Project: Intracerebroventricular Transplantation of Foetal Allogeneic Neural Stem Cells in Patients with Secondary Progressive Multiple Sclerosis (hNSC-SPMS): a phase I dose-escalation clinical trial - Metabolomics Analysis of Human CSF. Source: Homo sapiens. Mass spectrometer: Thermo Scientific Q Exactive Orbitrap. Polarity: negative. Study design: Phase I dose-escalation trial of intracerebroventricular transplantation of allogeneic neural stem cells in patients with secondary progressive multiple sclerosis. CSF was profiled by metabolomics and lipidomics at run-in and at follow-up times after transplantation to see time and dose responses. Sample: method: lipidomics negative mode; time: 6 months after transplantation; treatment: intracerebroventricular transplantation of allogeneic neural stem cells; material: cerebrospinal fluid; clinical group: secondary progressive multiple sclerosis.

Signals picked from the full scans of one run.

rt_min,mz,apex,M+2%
1.11,238.9566,2.0e4,-
1.11,219.0073,1.9e4,-
1.11,242.1395,1.8e4,-
1.11,145.0760,1.7e4,-
1.11,254.1510,1.7e4,-
1.11,200.1731,1.5e4,-
1.11,400.9449,1.5e4,-
1.11,185.1288,1.5e4,-
1.11,171.0192,1.4e4,-
1.11,187.0976,1.3e4,-
1.11,126.9999,9.6e3,-
1.12,321.0622,7.5e4,-
1.12,261.0417,6.3e4,-
1.12,151.0502,4.2e4,-
1.12,275.1144,2.9e4,-
1.12,189.1026,2.4e4,-
1.12,308.1619,2.2e4,-
1.12,215.0094,2.2e4,-
1.12,221.1040,2.0e4,-
1.12,202.9029,2.0e4,-
1.12,322.1775,1.8e4,-
1.12,403.0526,1.7e4,-
1.12,191.1182,1.7e4,-
1.12,127.0501,1.6e4,-
1.12,129.0544,9.8e3,-
1.12,134.8935,9.7e3,-
1.13,399.9447,1.3e4,-
1.13,170.0715,1.1e4,-
1.13,183.1132,1.1e5,-
1.13,202.0981,6.4e4,-
1.13,206.9962,5.5e4,-
1.13,165.1024,3.1e4,-
1.13,279.1718,2.4e4,-
1.13,287.1517,2.2e4,-
1.13,185.0925,2.2e4,-
1.13,222.3173,1.8e4,-
1.13,190.9853,1.7e4,-
1.13,448.0647,1.5e4,-
1.14,150.0663,1.1e5,-
1.14,157.1225,7.2e4,-
1.14,169.0974,6.2e4,-
1.14,280.1665,2.2e4,-
1.14,247.1200,1.9e4,-
1.14,160.9345,1.6e4,-
1.14,335.9754,1.4e4,-
1.14,173.0924,1.2e4,-
1.14,135.0440,9.9e3,-
1.14,142.0398,8.5e3,-
1.14,131.0702,7.3e3,-
1.14,167.0817,7.3e4,-
1.14,159.0140,2.9e4,-
1.14,164.0708,1.9e4,-
1.14,203.1188,1.0e4,-
1.15,239.1648,1.9e4,-
1.15,168.0018,1.4e4,-
1.16,143.0451,7.8e4,-
1.16,194.0816,1.5e4,-
1.16,301.1671,1.4e4,-
1.16,299.0511,1.3e4,-
1.16,126.9037,9.9e3,-
1.16,130.0861,8.2e3,-
1.16,163.0503,7.8e3,-
1.16,149.0709,9.0e4,-
1.16,238.9899,1.8e4,-
1.16,297.2439,1.8e4,-
1.16,174.9537,1.5e4,-
1.16,192.1022,1.2e4,-
1.16,179.0558,1.0e4,-
1.16,201.0771,9.8e3,-
1.17,221.1292,5.3e4,-
1.17,237.1238,2.3e4,-
1.17,233.1292,2.2e4,-
1.17,212.1403,1.8e4,-
1.17,164.0900,1.3e4,-
1.17,508.1199,1.0e4,-
1.17,129.0908,9.7e3,-
1.17,378.9836,9.6e3,-
1.17,133.0760,9.2e3,-
1.18,262.1561,3.8e4,-
1.18,267.1716,2.5e4,-
1.18,227.1399,2.3e4,-
1.18,224.1283,2.3e4,-
1.18,236.1043,1.9e4,-
1.18,160.0871,1.8e4,-
1.18,306.1821,1.5e4,-
1.18,208.9501,1.5e4,-
1.18,241.4464,1.4e4,-
1.18,269.0134,1.3e4,-
1.18,212.0751,1.3e4,-
1.18,177.9675,1.3e4,-
1.18,270.2151,1.2e4,-
1.18,141.0522,1.1e4,-
1.18,151.0695,9.3e3,-
1.18,239.4447,1.1e5,-
1.18,140.0706,7.3e4,-
1.18,248.1405,5.8e4,-
1.18,238.6781,4.5e4,-
1.18,159.8928,3.5e4,-
1.18,201.3221,1.9e4,-
1.18,254.1509,1.8e4,-
